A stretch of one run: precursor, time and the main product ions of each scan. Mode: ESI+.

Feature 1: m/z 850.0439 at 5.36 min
850.050:38
809.001:18
808.000:100
790.379:5
733.039:5
710.034:5
649.437:5
566.974:6
549.839:5
486.517:5
483.270:8
327.982:5
321.202:5
320.925:6
230.129:5
227.925:5
205.212:6
154.992:5

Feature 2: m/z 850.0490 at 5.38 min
850.044:29
847.153:6
843.378:8
808.994:24
808.004:100
675.983:9
657.457:6
631.256:7
616.575:6
563.951:9
547.427:8
543.990:9
473.259:7
415.194:7
330.984:6
284.110:6
262.962:7
128.068:7

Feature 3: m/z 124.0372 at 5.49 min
124.036:100
99.950:5
97.039:4
78.035:4

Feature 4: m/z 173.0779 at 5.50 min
173.077:100
167.951:8
166.984:9
163.077:11
150.013:35
148.971:13
131.999:22
131.929:42
122.023:9
115.956:8
90.902:12

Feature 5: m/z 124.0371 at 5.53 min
124.037:100
113.962:7
106.026:3
102.965:2
84.960:4
83.057:4
78.031:5

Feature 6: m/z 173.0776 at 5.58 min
173.078:100
167.948:7
164.999:7
161.038:8
155.971:7
150.009:14
149.943:7
149.038:7
139.022:9
133.924:6
132.003:7
131.955:7
131.930:13
131.068:6
130.009:10
126.026:8
122.018:6
90.976:8

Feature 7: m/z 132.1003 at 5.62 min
132.100:100
121.967:10
114.060:4
113.961:3
112.026:5
93.018:13
90.051:4
86.094:74

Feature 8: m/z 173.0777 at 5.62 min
173.076:100
167.950:8
167.011:8
162.073:10
155.975:9
151.923:8
151.015:11
150.013:18
149.932:11
148.941:9
146.990:5
132.003:33
131.926:35
102.944:7

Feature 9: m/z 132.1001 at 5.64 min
132.100:88
122.017:7
116.987:6
113.963:9
109.027:5
108.912:5
99.023:8
86.094:100

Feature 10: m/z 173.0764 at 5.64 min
173.077:100
167.027:6
161.069:12
161.024:11
151.040:13
150.013:34
149.944:13
149.001:15
133.918:10
132.000:35
131.928:23
128.102:12
109.096:16
97.020:15
85.097:5
84.959:11

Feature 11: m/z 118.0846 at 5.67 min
118.085:100
117.101:11
117.077:13
116.991:12

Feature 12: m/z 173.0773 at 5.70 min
173.076:100
167.971:5
162.074:8
156.173:11
155.973:5
152.061:6
150.058:14
150.014:35
149.939:16
142.041:9
133.006:16
131.993:4
131.928:6

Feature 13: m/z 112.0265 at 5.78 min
112.027:100
109.031:15
109.018:11
106.026:11
101.014:13
98.018:12
98.001:12
93.019:17
84.073:11

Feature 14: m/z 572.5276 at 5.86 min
562.014:12
535.524:20
531.528:11
531.488:15
527.990:11
527.015:12
526.512:100
451.461:12
362.941:11
339.221:13
319.188:11
291.978:13
266.874:11
249.940:11
247.932:11
210.878:11
158.957:11
130.999:34

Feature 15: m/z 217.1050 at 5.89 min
217.105:100
213.159:13
206.125:24
202.141:18
198.122:10
196.910:8
195.019:34
194.982:21
189.172:10
177.010:9
175.009:14
170.050:8
170.007:8
167.029:14
149.018:11
140.992:13
140.035:8
133.925:8

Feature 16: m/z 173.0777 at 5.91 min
173.077:100
161.034:9
155.974:15
155.098:9
151.936:10
151.017:10
150.013:21
149.937:8
148.976:12
131.929:17
121.001:9
95.011:15

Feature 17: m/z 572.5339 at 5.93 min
569.404:12
545.935:13
531.498:22
527.020:33
526.501:100
506.964:14
494.951:12
454.962:14
451.495:14
419.057:12
412.992:14
337.203:17
249.081:13
217.065:14
180.020:14
179.016:20
164.982:13
149.006:21

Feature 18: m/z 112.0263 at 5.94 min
112.028:100
109.019:7
107.020:8
106.012:8
101.007:9
100.012:14
99.017:21
98.014:17
97.024:7
97.006:9
96.950:5
93.019:18
91.025:8
88.023:21

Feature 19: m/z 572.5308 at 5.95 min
544.007:9
527.006:15
526.509:100
507.462:12
500.047:7
498.196:7
483.556:7
430.900:7
430.771:8
412.922:7
347.951:8
339.220:12
290.012:8
263.195:7
234.105:8
212.036:7
149.010:7
134.999:10

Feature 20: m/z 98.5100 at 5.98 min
96.992:7
96.133:6
96.007:16
87.001:100

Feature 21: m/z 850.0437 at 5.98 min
850.042:42
809.008:11
808.003:100
807.936:6
792.024:6
773.999:5
721.028:6
675.998:7
655.990:7
556.051:6
533.262:6
528.812:6
450.857:8
443.281:5
424.821:8
296.932:6
267.010:5
136.078:5

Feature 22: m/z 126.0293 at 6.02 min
126.032:25
116.970:9
115.027:16
102.968:29
86.953:11
84.957:100

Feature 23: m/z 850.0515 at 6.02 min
850.048:38
846.388:13
843.811:10
809.006:31
808.006:100
697.044:11
675.977:16
665.946:9
665.919:10
577.855:10
563.970:11
543.961:10
538.533:10
432.937:10
431.950:11
389.082:9
185.947:9
129.101:10

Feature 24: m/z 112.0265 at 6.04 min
112.027:100
110.012:13
103.020:15
101.006:13
100.015:20
99.012:8
98.016:10
88.013:9
84.107:13
79.020:5

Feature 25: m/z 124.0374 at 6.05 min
124.037:100
114.964:5
113.960:17
105.002:4
102.968:2
101.943:3
84.954:3

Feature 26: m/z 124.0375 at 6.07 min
124.039:100
114.965:3
113.961:7
82.031:3

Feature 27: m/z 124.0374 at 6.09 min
124.037:100
117.116:3
114.966:4
99.945:3
96.030:3
84.040:2
80.046:3

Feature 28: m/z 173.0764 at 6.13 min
173.079:100
167.977:8
167.015:6
154.961:5
151.935:6
150.940:10
150.015:26
149.961:8
149.941:17
143.073:6
133.926:10
132.930:5
132.002:21
131.930:5
130.057:13
114.087:7
103.016:7

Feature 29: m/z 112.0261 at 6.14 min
112.026:100
110.012:9
109.014:10
108.011:7
107.009:10
106.011:9
100.009:9
99.016:12
97.028:11
97.007:19
93.018:19
90.946:7
90.011:10

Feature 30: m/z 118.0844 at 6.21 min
118.084:100
116.002:6
107.017:8
104.016:7
102.062:7
97.011:7
96.005:11

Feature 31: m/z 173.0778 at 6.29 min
173.076:100
167.951:18
161.048:9
150.937:9
150.016:26
149.938:39
149.009:14
148.963:7
141.960:8
136.932:13
132.003:16
131.932:6
130.060:13
128.106:7
126.030:8
122.022:9
103.999:6
98.989:12

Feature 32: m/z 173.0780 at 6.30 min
173.076:100
167.914:8
167.011:5
155.974:15
153.021:11
150.014:62
149.943:18
149.014:8
144.921:11
133.928:6
131.944:8
131.927:25
131.111:15
109.960:11
97.992:11
95.086:11
90.900:5
85.027:10

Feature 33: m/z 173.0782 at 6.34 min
173.077:100
167.950:17
163.968:13
159.055:9
151.936:8
151.015:8
150.012:66
149.937:8
149.910:9
138.961:7
133.910:8
132.888:5
131.930:23
130.965:10
130.058:4
104.000:8

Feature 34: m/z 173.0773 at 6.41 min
173.076:100
167.957:7
163.065:9
151.936:9
151.051:7
150.014:25
149.940:10
149.056:14
149.019:5
133.926:7
132.000:12
131.930:16
122.026:13
121.033:15
112.030:14
99.000:10

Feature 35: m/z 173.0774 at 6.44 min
173.078:100
167.949:9
167.011:9
164.023:7
151.939:7
151.016:9
150.013:21
149.940:52
149.060:6
142.920:7
133.926:18
131.988:6
131.930:33
130.060:11
130.025:7
125.988:8
116.002:7
84.956:7

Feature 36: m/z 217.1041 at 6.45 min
217.105:100
207.135:8
195.018:16
193.038:7
192.125:10
192.067:9
180.075:13
177.007:13
173.085:7
169.953:11
165.005:7
151.939:6
132.959:7
126.021:11
98.973:7
81.068:14
80.945:14

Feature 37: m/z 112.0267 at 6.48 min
112.027:100
109.010:6
106.014:6
100.011:12
99.017:29
98.020:11
97.007:18
93.018:36
90.997:14
89.942:11
88.952:5
84.015:10

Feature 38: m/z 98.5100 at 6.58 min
96.011:54
87.001:100

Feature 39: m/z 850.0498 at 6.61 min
850.048:46
809.012:29
807.997:100
762.786:7
758.266:9
661.039:8
563.964:8
548.265:11
500.239:8
499.969:7
437.190:37
395.192:9
377.273:7
338.946:8
245.930:8
233.170:9
170.990:7
167.069:9

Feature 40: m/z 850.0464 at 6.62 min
850.047:38
847.177:11
807.998:100
774.370:8
723.144:11
696.006:9
684.709:10
675.977:23
583.975:10
538.333:12
491.139:10
438.195:7
437.190:12
307.976:8
279.981:7
264.086:7
175.111:10
168.915:9

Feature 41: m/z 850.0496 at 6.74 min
850.048:47
843.268:6
809.007:14
808.003:100
754.868:6
675.989:7
631.931:7
565.571:6
565.257:6
555.024:6
481.758:7
429.044:6
358.910:6
285.252:6
228.908:6
178.006:7
175.988:9
166.972:7

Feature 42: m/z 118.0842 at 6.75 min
118.085:100
109.038:6
107.039:4
107.018:4
105.021:5
104.015:11
101.058:5

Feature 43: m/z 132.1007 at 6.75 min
132.100:100
130.034:8
127.034:5
126.989:5
118.905:4
116.973:5
114.051:5
113.950:12
112.028:10
86.094:43

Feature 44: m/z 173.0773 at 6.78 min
173.077:100
168.978:7
167.954:10
166.017:8
161.936:8
159.971:11
154.970:15
150.016:16
149.939:19
148.998:5
143.996:8
135.020:10
133.925:6
131.996:10
131.949:7
131.928:18
131.026:11

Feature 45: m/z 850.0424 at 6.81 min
850.037:32
809.014:8
808.977:11
807.994:100
807.225:8
693.995:10
675.965:5
644.411:6
621.255:5
595.107:7
543.960:9
494.311:6
449.152:5
362.924:5
299.056:6
298.932:6
200.140:7
155.118:5

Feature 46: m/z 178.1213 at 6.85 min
178.120:100
167.012:5
163.968:6
153.976:8
149.015:9
140.959:9
137.084:10
137.014:5
131.000:11
119.045:14
97.990:4
74.928:19

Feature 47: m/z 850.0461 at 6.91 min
850.052:28
827.497:7
808.995:23
808.001:100
807.878:7
744.170:8
677.988:7
675.982:19
668.147:7
583.965:7
537.684:8
537.029:9
438.199:10
437.196:15
299.250:7
260.099:8
256.977:9
126.055:7

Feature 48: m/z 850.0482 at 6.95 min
850.044:29
841.412:13
823.880:14
809.003:36
807.997:100
807.917:18
781.674:11
713.393:12
585.440:12
583.985:17
499.237:11
488.157:11
485.148:11
466.766:23
437.197:19
431.947:15
265.065:10
148.951:10

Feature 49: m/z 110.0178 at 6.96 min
105.010:15
99.011:23
98.012:16
97.010:13
96.003:75
95.030:20
93.016:11
90.003:12
87.001:100
77.993:17

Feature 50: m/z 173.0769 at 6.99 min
173.078:100
167.947:6
157.014:6
150.011:25
149.936:29
149.023:11
132.002:8
131.931:26
122.019:7
103.072:8

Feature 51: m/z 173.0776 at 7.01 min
173.078:100
169.943:4
168.977:8
168.950:7
167.948:5
161.059:6
151.938:5
150.981:8
150.011:10
149.938:33
140.024:8
138.965:5
132.058:5
131.929:22
131.003:8
126.032:10
125.961:6
107.958:6

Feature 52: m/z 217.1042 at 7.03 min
217.105:100
195.063:6
192.959:14
191.034:15
177.043:5
174.946:10
172.925:11
153.935:8
149.010:19
133.930:11
131.001:21
97.992:11

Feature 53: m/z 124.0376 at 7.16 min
124.037:100
122.022:4
80.046:5
80.025:5

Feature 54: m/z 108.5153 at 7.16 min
99.946:17
98.011:14
96.007:21
95.012:23
87.002:100

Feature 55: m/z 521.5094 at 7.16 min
498.491:5
185.076:8
184.072:100
125.001:6

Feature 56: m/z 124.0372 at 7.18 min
124.037:100
113.946:3

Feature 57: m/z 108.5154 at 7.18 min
96.005:29
90.945:29
87.001:100

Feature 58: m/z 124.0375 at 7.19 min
124.037:100
113.961:5
107.056:2
84.955:8

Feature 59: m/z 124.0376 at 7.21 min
124.038:100
113.961:5
97.023:5
96.041:6
83.057:4
82.918:4

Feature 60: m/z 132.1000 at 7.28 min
132.102:100
130.037:14
119.000:6
113.960:12
90.902:13
86.093:100

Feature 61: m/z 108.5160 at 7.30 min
97.950:16
96.008:45
88.005:26
87.002:100
86.003:20

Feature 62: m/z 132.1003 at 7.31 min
132.099:86
121.964:8
120.017:7
104.005:7
98.985:6
86.094:100

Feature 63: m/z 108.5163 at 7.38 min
105.026:21
105.005:38
96.007:100
87.002:50

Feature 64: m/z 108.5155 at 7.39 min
99.946:36
98.015:33
96.010:76
88.004:51
87.000:100

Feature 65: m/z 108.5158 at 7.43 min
105.014:12
99.944:10
96.009:60
95.055:6
87.002:100
86.913:16

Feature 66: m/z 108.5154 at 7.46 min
96.008:41
94.995:43
87.000:100
86.006:79
77.995:49

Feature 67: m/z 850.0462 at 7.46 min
850.059:36
848.050:13
845.103:9
809.318:9
809.001:15
807.998:100
716.604:10
675.987:15
609.148:9
608.913:10
488.994:9
483.260:9
443.518:11
276.032:9
222.954:9
184.042:9
118.071:9
86.094:12

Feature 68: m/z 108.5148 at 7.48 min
96.006:77
87.003:100

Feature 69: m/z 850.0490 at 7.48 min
850.038:28
810.674:8
809.003:47
808.004:100
800.835:9
726.489:8
683.005:8
675.988:18
665.230:8
617.188:9
436.954:8
424.213:9
397.999:8
319.936:10
299.262:11
277.145:8
221.113:12
125.038:7

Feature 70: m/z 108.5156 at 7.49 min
105.026:26
97.006:19
96.008:22
87.002:100
77.996:35

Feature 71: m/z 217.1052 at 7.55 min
217.104:100
205.119:11
196.950:10
186.107:11
182.078:16
174.956:22
151.979:8
151.935:13
151.008:13
141.959:9
141.000:7
135.924:16
131.853:8
90.974:12

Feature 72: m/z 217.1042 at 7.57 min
217.101:100
207.130:15
177.007:17
152.931:9
151.977:7
151.938:10
149.114:12
137.029:17

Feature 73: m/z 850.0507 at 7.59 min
850.046:50
831.495:8
808.998:9
807.997:100
792.846:11
695.966:8
675.969:10
666.204:11
640.301:9
629.617:11
537.983:11
451.958:9
384.992:8
299.256:11
285.240:11
254.978:8
208.933:8
173.129:8

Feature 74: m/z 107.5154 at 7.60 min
104.831:12
104.657:7
104.526:100
104.348:5
97.514:24
95.024:12
93.017:40
86.515:13
84.013:21

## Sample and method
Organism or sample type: Mus musculus
Acquired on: maXis
Method: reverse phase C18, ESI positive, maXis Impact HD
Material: feces
Health: NASH, no IgA
Antibiotics: none
Treatment: normal chow diet
Strain: C57Bl/6
Time: 6 months
Extract: ethanol-water (9:1)
Genotype: Iga knockout
Title: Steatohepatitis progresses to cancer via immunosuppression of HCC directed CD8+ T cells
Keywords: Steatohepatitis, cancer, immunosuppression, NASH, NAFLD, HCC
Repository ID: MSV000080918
